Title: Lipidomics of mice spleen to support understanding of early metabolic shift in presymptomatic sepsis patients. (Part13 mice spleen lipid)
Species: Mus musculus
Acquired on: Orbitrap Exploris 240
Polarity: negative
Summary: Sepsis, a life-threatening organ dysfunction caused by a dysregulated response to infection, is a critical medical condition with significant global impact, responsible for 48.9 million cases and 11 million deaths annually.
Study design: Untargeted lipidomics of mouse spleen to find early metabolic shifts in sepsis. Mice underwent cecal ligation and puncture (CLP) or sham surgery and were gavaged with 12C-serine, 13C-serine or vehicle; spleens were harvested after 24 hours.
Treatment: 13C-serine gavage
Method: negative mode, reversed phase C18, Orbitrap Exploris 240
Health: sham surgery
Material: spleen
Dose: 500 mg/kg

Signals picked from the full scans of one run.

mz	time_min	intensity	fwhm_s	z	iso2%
1037.119	9.86	3.4e5	9	1	81
1058.042	9.86	3.1e5	9	1	38
982.043	9.86	3.1e5	9	1	-
992.073	9.86	2.8e5	11	1	83
977.150	9.86	1.9e5	9	1	71
1056.043	9.87	2.8e5	10	1	-
960.548	9.87	1.4e5	13	-	-
948.593	9.87	1.3e5	11	1	-
1037.982	9.87	1.3e5	8	-	-
1074.165	9.88	1.9e5	10	-	-
816.555	9.88	1.7e5	9	-	-
1048.012	9.89	4.8e5	8	1	57
1046.014	9.89	3.5e5	8	1	-
1071.166	9.91	3.8e5	9	1	90
690.508	9.91	2.2e5	11	-	-
1139.154	9.91	1.6e5	9	1	95
1075.163	9.91	1.2e5	10	1	32
215.868	9.92	5.5e5	50	-	-
235.926	9.92	5.0e5	73	-	-
239.949	9.92	4.1e5	19	-	-
225.897	9.92	3.9e5	3	-	-
217.866	9.92	3.5e5	52	-	-
229.921	9.92	3.3e5	51	-	-
231.917	9.92	2.2e5	53	-	-
967.109	9.92	1.8e5	11	-	-
968.103	9.92	1.8e5	9	-	-
209.834	9.92	1.8e5	36	-	-
219.892	9.92	1.4e5	35	-	-
313.968	9.92	1.2e5	51	-	-
227.894	9.92	1.2e5	18	-	-
976.132	9.92	1.1e5	7	-	-
736.528	9.95	2.3e5	13	1	15
221.842	9.97	5.3e5	72	-	-
207.837	9.97	5.2e5	38	-	-
219.845	10.01	8.1e5	54	-	-
205.840	10.01	5.0e5	40	-	-
257.819	10.04	2.0e5	37	-	-
748.528	10.05	6.3e5	11	1	-
1084.120	10.05	1.3e5	11	-	-
1021.183	10.07	3.2e5	11	1	-
1082.119	10.08	1.2e5	10	-	-
983.205	10.09	1.7e5	13	-	-
743.138	10.10	2.6e5	10	1	44
1019.181	10.10	2.5e5	11	1	-
1097.198	10.10	1.6e5	11	1	96
1083.119	10.10	1.3e5	10	-	-
766.539	10.11	2.0e5	11	1	14
985.204	10.11	1.6e5	15	1	37
595.101	10.12	1.8e5	9	1	43
984.206	10.12	1.6e5	13	-	-
1054.168	10.13	1.5e5	15	1	51
724.528	10.14	2.9e5	11	1	-
1092.058	10.14	2.2e5	10	-	-
1075.093	10.14	2.0e5	11	1	-
772.594	10.14	1.6e5	9	1	-
555.384	10.14	1.5e5	10	-	-
1007.165	10.15	5.3e5	9	1	83
1003.170	10.15	2.4e5	9	1	-
1091.062	10.15	1.5e5	9	-	-
896.154	10.17	4.6e5	10	1	26
803.105	10.17	3.4e5	10	1	70
1072.095	10.17	2.7e5	11	1	-
1029.193	10.17	2.5e5	6	1	61
608.526	10.17	1.6e5	9	1	-
1053.167	10.17	1.6e5	14	-	-
1090.061	10.17	1.3e5	10	-	-
882.553	10.17	1.2e5	10	1	-
898.578	10.18	6.3e5	12	1	-
1074.093	10.18	3.3e5	11	-	-
1079.187	10.18	3.2e5	9	1	96
261.892	10.18	2.8e5	55	-	-
1028.536	10.18	2.0e5	12	-	-
1001.172	10.18	1.8e5	9	1	-
821.565	10.18	1.3e5	12	1	29
875.144	10.19	8.5e5	9	1	73
960.548	10.19	3.5e5	12	1	22
1102.087	10.19	3.2e5	9	1	-
1100.088	10.19	2.9e5	9	1	-
1138.063	10.19	2.4e5	11	1	62
1036.117	10.19	1.7e5	9	-	-
1093.059	10.19	1.7e5	11	1	-
1127.168	10.19	1.6e5	9	1	96
1005.168	10.19	1.2e5	9	1	-
1037.118	10.20	1.9e5	10	1	56
1136.064	10.20	1.6e5	10	1	-
820.562	10.21	2.4e5	12	-	-
966.565	10.21	1.7e5	12	-	-
1029.539	10.21	1.1e5	11	1	-
341.049	10.23	2.7e5	74	-	-
784.511	10.23	1.2e5	17	-	-
857.610	10.24	2.7e5	19	1	-
955.121	10.26	1.6e5	11	1	-
263.889	10.26	1.6e5	72	-	-
1089.160	10.26	1.1e5	9	1	-
1139.149	10.27	2.0e5	26	1	-
954.122	10.27	1.6e5	12	-	-
1142.153	10.27	1.2e5	7	-	-
303.939	10.29	1.6e5	33	-	-
255.822	10.30	2.2e5	36	-	-
1198.029	10.31	2.2e5	9	1	66
1196.032	10.31	1.6e5	9	1	-
1208.059	10.31	1.4e5	9	1	53
221.889	10.31	1.3e5	36	-	-
1187.134	10.31	1.1e5	11	1	101
953.121	10.32	1.7e5	13	-	-
926.080	10.37	5.8e5	6	1	100
936.110	10.37	3.4e5	8	1	85
918.051	10.37	1.7e5	6	1	65
916.053	10.37	1.3e5	5	1	-
737.531	10.39	3.0e5	12	1	-
986.047	10.39	2.6e5	6	-	-
917.185	10.40	5.7e5	8	1	55
988.045	10.40	4.5e5	5	1	58
987.048	10.40	3.0e5	5	-	-
1006.123	10.40	2.5e5	7	1	91
372.901	10.40	1.7e5	40	-	-
774.544	10.40	1.3e5	14	-	-
903.152	10.41	3.6e5	8	1	77
922.079	10.41	2.9e5	5	1	104
1021.203	10.41	2.7e5	5	-	-
996.087	10.41	2.7e5	7	1	100
977.158	10.41	2.5e5	7	1	86
570.846	10.41	1.2e5	20	-	-
1128.113	10.41	1.1e5	3	-	-
508.876	10.42	1.3e5	34	-	-
248.900	10.42	1.2e5	69	-	-
736.528	10.43	5.9e5	11	-	-
1142.084	10.43	4.6e5	20	1	109
1102.115	10.43	2.5e5	8	-	-
1023.203	10.43	2.3e5	12	-	-
983.204	10.43	1.7e5	5	-	-
933.106	10.43	1.6e5	7	1	79
1149.121	10.43	1.5e5	3	-	-
365.884	10.43	1.4e5	39	-	-
943.184	10.43	1.2e5	8	-	-
1185.125	10.43	1.1e5	3	-	-
507.121	10.43	1.1e5	8	-	-
1085.127	10.44	4.9e5	9	1	98
727.107	10.44	2.8e5	10	1	-
1130.110	10.44	2.3e5	8	1	-
789.612	10.44	1.8e5	10	-	-
889.195	10.44	1.3e5	8	-	-
1160.148	10.44	1.1e5	8	-	-
907.207	10.45	7.0e5	9	1	77
762.566	10.45	3.7e5	9	1	-
966.195	10.45	3.7e5	8	-	-
984.205	10.45	1.9e5	4	1	-
502.859	10.45	1.4e5	27	-	-
1177.150	10.46	2.6e5	12	-	-
932.105	10.46	1.9e5	7	-	-
969.187	10.46	1.4e5	6	1	-
817.157	10.47	9.3e5	10	1	65
747.136	10.47	7.7e5	8	-	-
1165.124	10.47	5.9e5	14	-	-
980.457	10.47	2.2e5	11	-	-
1079.168	10.47	2.1e5	10	-	-
1067.220	10.47	1.9e5	6	-	-
790.144	10.47	1.8e5	6	-	-
1150.123	10.47	1.6e5	18	-	-
729.106	10.47	1.5e5	7	-	-
876.145	10.47	1.2e5	8	-	-
836.532	10.48	4.0e5	12	-	-
851.511	10.48	2.8e5	12	-	-
461.116	10.48	2.5e5	6	-	-
895.155	10.48	2.3e5	8	1	-
789.144	10.48	1.9e5	10	-	-
1069.144	10.48	1.7e5	14	-	-
948.506	10.48	1.7e5	5	-	-
1141.228	10.48	1.5e5	17	-	-
1137.144	10.48	1.4e5	18	1	-
1122.129	10.48	1.2e5	5	-	-
1111.106	10.49	5.3e5	19	-	-
1101.213	10.49	5.2e5	14	1	-
1145.198	10.49	3.4e5	13	-	-
1050.250	10.49	2.8e5	10	-	-
928.513	10.49	2.2e5	10	-	-
1132.121	10.49	2.0e5	10	-	-
227.492	10.49	1.5e5	7	-	-
1044.172	10.49	1.5e5	5	-	-
1032.247	10.50	8.0e5	10	-	-
389.093	10.50	5.5e5	9	1	-
1168.118	10.50	4.4e5	15	1	-
1139.236	10.50	4.3e5	14	-	-
965.487	10.50	4.1e5	11	1	-
203.074	10.50	3.7e5	9	-	-
864.505	10.50	3.6e5	10	1	-
1032.470	10.50	2.9e5	13	1	-
748.135	10.50	2.7e5	10	-	-
1059.232	10.50	2.3e5	8	-	-
826.497	10.50	2.2e5	11	-	-
1112.151	10.50	1.8e5	14	-	-
1153.128	10.50	1.8e5	13	-	-
1068.221	10.50	1.7e5	14	-	-
201.071	10.50	1.5e5	12	-	-
875.144	10.50	1.4e5	8	-	-
970.439	10.50	1.4e5	14	-	-
750.543	10.50	1.4e5	23	-	-
1080.173	10.50	1.4e5	13	-	-
981.466	10.50	1.3e5	11	-	-
225.032	10.50	1.2e5	10	-	-
241.056	10.51	8.9e5	8	-	-
1145.083	10.51	2.6e5	20	-	-
1094.442	10.51	2.4e5	12	-	-
1071.144	10.51	2.1e5	12	1	51
911.462	10.51	1.8e5	11	-	-
1184.125	10.51	1.7e5	12	-	-
957.465	10.51	1.6e5	10	-	-
971.509	10.51	1.5e5	11	-	-
830.544	10.51	1.2e5	10	-	-
1165.199	10.51	1.2e5	14	-	-
913.479	10.51	1.2e5	12	-	-
1026.448	10.53	2.9e5	12	1	-
880.520	10.53	2.8e5	8	1	-
954.457	10.53	2.0e5	10	1	-
1070.145	10.53	1.9e5	8	-	-
729.177	10.53	1.6e5	9	-	-
1178.149	10.53	1.5e5	9	-	-
892.484	10.53	1.4e5	14	-	-
829.533	10.53	1.4e5	12	-	-
791.143	10.53	1.4e5	9	-	-
1182.127	10.53	1.3e5	18	-	-
1048.446	10.53	1.3e5	8	-	-
887.488	10.53	1.2e5	8	-	-
388.097	10.54	9.4e5	9	-	-
203.087	10.54	8.0e5	10	-	-
902.513	10.54	5.1e5	13	1	-
1138.246	10.54	4.4e5	8	-	-
1137.246	10.54	3.8e5	12	-	-
1146.198	10.54	3.0e5	12	1	66
850.500	10.54	2.9e5	10	-	-
1115.218	10.54	1.4e5	8	-	-
1038.228	10.54	1.3e5	7	-	-
1087.249	10.54	1.3e5	10	-	-
955.122	10.54	1.2e5	12	-	-
1053.248	10.55	9.9e5	10	1	36
224.027	10.55	8.3e5	8	-	-
1164.123	10.55	6.0e5	15	-	-
225.025	10.55	5.7e5	10	-	-
824.497	10.55	3.9e5	11	1	-
1174.150	10.55	3.7e5	13	1	97
1141.085	10.55	2.6e5	18	-	-
898.502	10.55	2.4e5	11	-	-
970.501	10.55	2.1e5	12	-	-
1170.116	10.55	1.3e5	15	-	-
837.535	10.55	1.3e5	10	-	-
1081.171	10.55	1.2e5	14	-	-
742.539	10.56	9.5e5	13	1	14
964.484	10.56	7.6e5	12	-	-
1033.248	10.56	3.3e5	8	-	-
1140.233	10.56	2.9e5	11	-	-
886.481	10.56	2.1e5	13	-	-
1061.229	10.56	1.9e5	12	-	-
1025.364	10.56	1.9e5	5	-	-
1152.128	10.56	1.9e5	10	-	-
1183.127	10.56	1.4e5	10	-	-
1110.177	10.56	1.4e5	6	-	-
227.495	10.56	1.4e5	13	-	-
343.995	10.56	1.2e5	12	-	-
1142.225	10.56	1.2e5	6	-	-
1166.121	10.57	7.1e5	14	1	-
1069.218	10.57	2.6e5	15	1	51
1048.238	10.57	2.1e5	12	-	-
912.466	10.57	1.8e5	12	-	-
1151.125	10.57	1.6e5	20	-	-
918.487	10.57	1.5e5	13	1	-
1129.173	10.58	4.1e5	12	-	-
1162.429	10.58	1.9e5	11	-	-
953.125	10.58	1.2e5	9	-	-
852.513	10.58	1.2e5	8	-	-
1112.099	10.59	2.0e5	19	-	-
1103.117	10.60	2.2e5	17	-	-
1113.148	10.60	2.2e5	17	-	-
595.101	10.61	4.6e5	8	1	40
1025.168	10.61	3.4e5	7	-	-
1028.169	10.61	2.4e5	8	-	-
1026.145	10.61	2.3e5	3	-	-
922.512	10.61	1.2e5	9	-	-
810.526	10.61	1.2e5	8	-	-
1140.082	10.62	2.6e5	24	-	-
1146.085	10.62	2.2e5	26	-	-
1129.110	10.63	2.4e5	21	-	-
841.615	10.63	2.2e5	12	1	-
1208.167	10.63	1.3e5	18	1	-
860.541	10.65	1.9e5	10	1	-
774.543	10.65	1.3e5	8	-	-
840.612	10.67	3.9e5	12	-	-
896.154	10.68	2.0e5	11	-	-
434.872	10.68	1.3e5	197	-	-
966.195	10.69	3.9e5	11	1	-
893.155	10.71	4.4e5	11	1	75
965.195	10.71	3.8e5	11	-	-
875.144	10.71	1.8e5	10	1	74
803.105	10.71	1.5e5	9	-	-
804.105	10.71	1.3e5	9	-	-
969.190	10.71	1.3e5	11	-	-
897.153	10.71	1.2e5	9	1	-
968.192	10.74	2.1e5	12	-	-
1138.063	10.74	1.9e5	9	1	-
584.526	10.74	1.7e5	9	-	-
1136.064	10.75	1.6e5	9	1	-
866.627	10.88	1.7e5	13	1	-
986.048	10.89	1.3e5	9	1	-
988.045	10.90	1.5e5	9	1	54
818.591	10.90	1.3e5	23	1	-
832.567	10.92	1.5e5	13	1	-
996.076	10.92	1.5e5	9	-	-
977.152	10.92	1.4e5	10	1	83
743.139	10.93	2.4e5	10	1	57
744.545	10.94	4.1e5	11	-	-
810.527	10.94	3.1e5	11	1	-
872.498	10.94	2.0e5	12	1	17
940.484	10.94	1.2e5	11	1	-
249.978	10.97	9.4e5	3	-	-
235.926	10.97	7.1e5	3	-	-
239.949	10.97	6.2e5	3	-	-
352.853	10.97	5.1e5	3	-	-
225.897	10.97	4.6e5	3	-	-
231.932	10.97	3.4e5	3	-	-
241.946	10.97	1.9e5	3	-	-
205.988	10.97	1.7e5	3	-	-
998.075	10.97	1.7e5	8	1	48
997.078	10.97	1.5e5	8	-	-
227.894	10.97	1.5e5	3	-	-
856.606	10.99	6.1e5	13	1	16
953.122	10.99	2.5e5	11	-	-
955.120	10.99	2.1e5	12	-	-
1132.133	11.00	1.4e5	10	1	61
1131.131	11.00	1.2e5	10	-	-
229.874	11.01	2.0e5	143	-	-
346.018	11.01	1.5e5	24	-	-
886.518	11.01	1.3e5	11	1	-
210.950	11.02	6.0e5	146	-	-
493.242	11.02	3.6e5	28	1	-
261.892	11.02	2.7e5	149	-	-
494.106	11.02	2.4e5	20	-	-
954.121	11.02	2.2e5	11	-	-
256.955	11.03	5.2e5	148	-	-
818.531	11.03	4.0e5	11	1	-
1071.167	11.03	3.7e5	9	1	98
502.138	11.03	3.3e5	31	1	63
299.002	11.03	3.2e5	151	-	-
512.166	11.03	1.7e5	21	1	-
881.505	11.03	1.4e5	10	1	-
308.908	11.03	1.4e5	114	-	-
956.120	11.03	1.2e5	12	1	-
221.842	11.04	5.7e5	150	-	-
492.109	11.04	2.3e5	27	-	-
842.529	11.06	2.8e5	11	-	-
904.502	11.06	1.9e5	11	1	-
948.488	11.06	1.6e5	10	1	-
972.490	11.06	1.2e5	11	-	-
880.501	11.07	2.5e5	11	-	-
1139.153	11.07	2.1e5	19	-	-
1088.159	11.08	1.1e5	22	1	100
219.845	11.09	8.2e5	150	-	-
843.532	11.09	1.6e5	10	-	-
1142.154	11.09	1.2e5	19	-	-
252.997	11.09	1.2e5	53	-	-
920.554	11.12	1.4e5	15	1	-
1140.155	11.13	1.8e5	23	-	-
858.581	11.14	2.3e5	15	1	21
780.565	11.15	1.4e5	12	1	-
1025.161	11.17	7.7e5	18	1	93
1141.154	11.17	1.8e5	24	-	-
664.308	11.18	1.5e5	9	1	-
1198.030	11.21	2.0e5	11	1	63
219.892	11.21	1.4e5	148	-	-
1196.031	11.21	1.3e5	10	1	-
882.622	11.27	1.4e5	20	1	-
777.563	11.32	3.0e5	33	-	-
1072.168	11.33	1.4e5	10	1	-
776.557	11.38	6.2e5	43	-	-
986.048	11.42	9.2e5	10	1	-
996.077	11.42	5.3e5	11	1	106
978.018	11.42	3.0e5	9	1	64
976.019	11.42	1.9e5	9	1	-
949.157	11.42	1.3e5	11	1	71
1006.105	11.42	1.3e5	10	-	-
1010.127	11.43	1.3e5	12	1	107
743.139	11.45	6.6e5	10	1	55
977.152	11.45	6.2e5	11	1	79
752.559	11.55	5.3e5	13	1	14
841.615	11.55	2.4e5	13	1	-
816.612	11.56	1.4e5	15	1	-
840.612	11.58	4.5e5	14	-	-
700.528	11.72	9.2e5	13	1	-
793.558	11.76	2.6e5	12	1	-
1029.158	11.79	1.6e5	19	-	-
768.554	11.80	9.0e5	11	1	-
792.554	11.80	5.1e5	11	-	-
778.574	11.80	3.0e5	15	1	14
1028.159	11.83	2.8e5	20	-	-
770.561	11.83	1.2e5	11	1	-
1198.029	11.83	1.1e5	12	1	79
257.819	11.89	2.6e5	145	-	-
255.822	11.90	2.4e5	114	-	-
880.501	11.93	3.8e5	13	-	-
1010.460	11.93	1.1e5	12	1	-
818.531	11.95	6.5e5	13	1	17
882.622	11.95	5.0e5	14	1	16
